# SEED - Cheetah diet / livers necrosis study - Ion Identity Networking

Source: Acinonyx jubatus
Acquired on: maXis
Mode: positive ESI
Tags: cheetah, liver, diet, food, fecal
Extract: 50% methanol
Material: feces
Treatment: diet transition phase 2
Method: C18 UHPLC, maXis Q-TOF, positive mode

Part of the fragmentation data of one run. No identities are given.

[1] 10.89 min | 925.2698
(355.0701 100);
(371.1014 49);
(359.0286 34);
(299.0632 34);
(429.0884 32);
(356.0710 26);
(357.0706 18);
(223.0642 17);
(281.0530 16);
(372.1003 16);
(341.0195 14);
(285.0100 13);
(430.0910 12);
(445.1195 12);
(373.0968 11);
(431.0877 9);
(297.0832 9);
(360.0287 8);
(149.0452 8);
(922.0055 7);
(361.0279 7);
(300.0616 7)

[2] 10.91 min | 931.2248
(929.2279 100);
(931.2250 76);
(357.0694 42);
(355.0688 33);
(356.0708 30);
(359.0668 19);
(299.0624 17);
(373.0986 14);
(361.0269 13);
(223.0650 13);
(301.0563 13);
(358.0717 13);
(360.0316 12);
(371.1031 12);
(372.1009 12);
(302.0596 10);
(446.1223 10);
(374.0919 9);
(430.0935 9);
(447.1295 9);
(225.0436 8);
(431.0869 7)

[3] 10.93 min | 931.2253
(929.2258 100);
(931.2222 76);
(357.0699 53);
(355.0692 41);
(356.0706 19);
(431.0897 18);
(359.0304 18);
(373.0983 18);
(360.0337 15);
(299.0620 14);
(285.0087 14);
(430.0920 13);
(358.0698 13);
(300.0624 12);
(223.0647 12);
(287.0117 12);
(371.1018 11);
(375.0951 11);
(361.0260 10);
(372.1011 10);
(432.0887 10);
(447.1178 10)

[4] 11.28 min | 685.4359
(685.4358 100);
(553.3287 1)

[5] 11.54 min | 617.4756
(559.5179 100);
(540.0062 53);
(560.5214 50);
(558.0180 26);
(615.5804 18);
(477.9905 17);
(393.9718 12);
(475.9952 12);
(455.9897 11);
(561.5264 10);
(415.9684 10);
(331.9555 10);
(413.9820 8);
(351.9612 5);
(289.9434 5);
(333.9522 5);
(395.9598 4);
(414.9678 3);
(478.9752 3);
(559.4354 3);
(371.9652 3);
(457.9800 2)

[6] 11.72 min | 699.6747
(699.6688 100);
(226.9513 12);
(355.0691 10);
(356.0699 5)

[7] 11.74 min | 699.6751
(699.6769 100);
(158.9655 9);
(226.9538 8);
(355.0694 5);
(193.0822 5);
(429.0869 5);
(184.8923 4);
(299.0632 4);
(216.9249 4)

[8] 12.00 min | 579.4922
(579.4964 100);
(216.9221 10);
(226.9500 8);
(107.9664 7);
(576.4199 6);
(80.9490 6);
(577.3823 5)
